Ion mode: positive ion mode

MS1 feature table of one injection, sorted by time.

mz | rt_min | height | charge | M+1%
304.977 | 17.10 | 3.5e1 | - | -
704.701 | 17.10 | 2.9e1 | - | -
572.501 | 17.10 | 2.5e1 | - | -
401.936 | 17.10 | 2.5e1 | - | -
103.959 | 17.10 | 2.3e1 | - | -
634.883 | 17.10 | 2.2e1 | - | -
548.521 | 17.11 | 4.2e1 | - | -
619.449 | 17.11 | 2.7e1 | - | -
694.711 | 17.11 | 2.5e1 | - | -
647.625 | 17.11 | 2.5e1 | - | -
684.645 | 17.11 | 2.3e1 | - | -
666.672 | 17.12 | 4.5e1 | - | -
658.625 | 17.12 | 4.1e1 | - | -
522.500 | 17.12 | 4.1e1 | 1 | 43
597.608 | 17.12 | 3.9e1 | - | -
625.652 | 17.12 | 3.1e1 | - | -
393.296 | 17.12 | 2.5e1 | - | -
508.486 | 17.12 | 2.5e1 | - | -
570.473 | 17.12 | 2.3e1 | - | -
124.087 | 17.12 | 1.1e1 | - | -
469.928 | 17.12 | 3.7e1 | - | -
229.145 | 17.12 | 3.5e1 | - | -
526.525 | 17.12 | 3.1e1 | - | -
677.672 | 17.12 | 2.9e1 | - | -
546.505 | 17.12 | 2.7e1 | - | -
670.637 | 17.12 | 2.3e1 | - | -
720.745 | 17.12 | 2.1e1 | - | -
259.153 | 17.12 | 1.9e1 | - | -
593.587 | 17.13 | 4.6e1 | - | -
401.945 | 17.13 | 4.1e1 | - | -
182.191 | 17.13 | 3.4e1 | - | -
603.570 | 17.13 | 3.2e1 | - | -
860.615 | 17.13 | 3.1e1 | - | -
537.908 | 17.13 | 2.7e1 | - | -
716.689 | 17.13 | 2.6e1 | - | -
575.528 | 17.13 | 2.4e1 | - | -
391.283 | 17.13 | 1.9e1 | - | -
112.090 | 17.13 | 1.6e1 | - | -
400.313 | 17.13 | 1.6e1 | - | -
638.654 | 17.14 | 5.2e1 | - | -
635.626 | 17.14 | 4.5e1 | - | -
680.698 | 17.14 | 3.3e1 | - | -
601.545 | 17.14 | 2.7e1 | - | -
492.448 | 17.14 | 2.6e1 | - | -
515.353 | 17.14 | 2.4e1 | - | -
555.564 | 17.14 | 2.2e1 | - | -
679.695 | 17.14 | 2.1e1 | - | -
773.805 | 17.14 | 1.8e1 | - | -
129.989 | 17.15 | 4.9e1 | - | -
652.669 | 17.15 | 4.6e1 | 1 | 49
510.503 | 17.15 | 3.7e1 | - | -
542.570 | 17.15 | 3.0e1 | - | -
695.714 | 17.15 | 2.8e1 | - | -
593.427 | 17.15 | 2.1e1 | - | -
527.535 | 17.15 | 1.7e1 | - | -
462.857 | 17.15 | 1.2e1 | - | -
656.613 | 17.16 | 3.4e1 | 1 | 44
427.296 | 17.16 | 3.4e1 | - | -
496.487 | 17.16 | 2.8e1 | - | -
612.551 | 17.16 | 2.8e1 | - | -
647.634 | 17.16 | 2.6e1 | - | -
545.482 | 17.16 | 2.5e1 | - | -
605.903 | 17.16 | 2.4e1 | - | -
668.611 | 17.16 | 2.1e1 | - | -
482.467 | 17.16 | 2.0e1 | - | -
627.561 | 17.16 | 2.0e1 | - | -
524.516 | 17.17 | 5.4e1 | - | -
554.565 | 17.17 | 5.2e1 | - | -
628.581 | 17.17 | 4.5e1 | - | -
567.570 | 17.17 | 3.6e1 | - | -
532.482 | 17.17 | 3.2e1 | - | -
700.679 | 17.17 | 2.9e1 | 1 | 63
498.905 | 17.17 | 2.7e1 | - | -
566.886 | 17.17 | 2.5e1 | - | -
732.745 | 17.17 | 2.4e1 | - | -
629.595 | 17.17 | 2.0e1 | - | -
538.533 | 17.17 | 5.4e1 | - | -
560.511 | 17.17 | 4.2e1 | - | -
469.923 | 17.17 | 4.2e1 | - | -
630.590 | 17.17 | 4.0e1 | - | -
589.545 | 17.17 | 3.6e1 | - | -
675.672 | 17.17 | 2.9e1 | - | -
549.513 | 17.17 | 2.9e1 | - | -
587.522 | 17.17 | 2.2e1 | - | -
548.520 | 17.18 | 4.7e1 | - | -
672.636 | 17.18 | 3.9e1 | - | -
637.655 | 17.18 | 3.6e1 | - | -
587.535 | 17.18 | 2.9e1 | - | -
585.514 | 17.18 | 2.2e1 | - | -
535.506 | 17.18 | 1.9e1 | - | -
526.526 | 17.19 | 4.3e1 | - | -
215.129 | 17.19 | 3.9e1 | - | -
702.677 | 17.19 | 3.5e1 | - | -
570.600 | 17.19 | 3.1e1 | - | -
718.712 | 17.19 | 2.6e1 | - | -
639.665 | 17.19 | 2.5e1 | - | -
720.724 | 17.19 | 2.2e1 | - | -
326.875 | 17.19 | 2.1e1 | - | -
519.468 | 17.19 | 1.5e1 | - | -
490.435 | 17.19 | 1.3e1 | - | -
